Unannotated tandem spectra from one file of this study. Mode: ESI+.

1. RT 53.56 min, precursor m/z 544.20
<pre>
520.200 = 0.308,
521.200 = 0.095,
544.200 = 1.000
</pre>
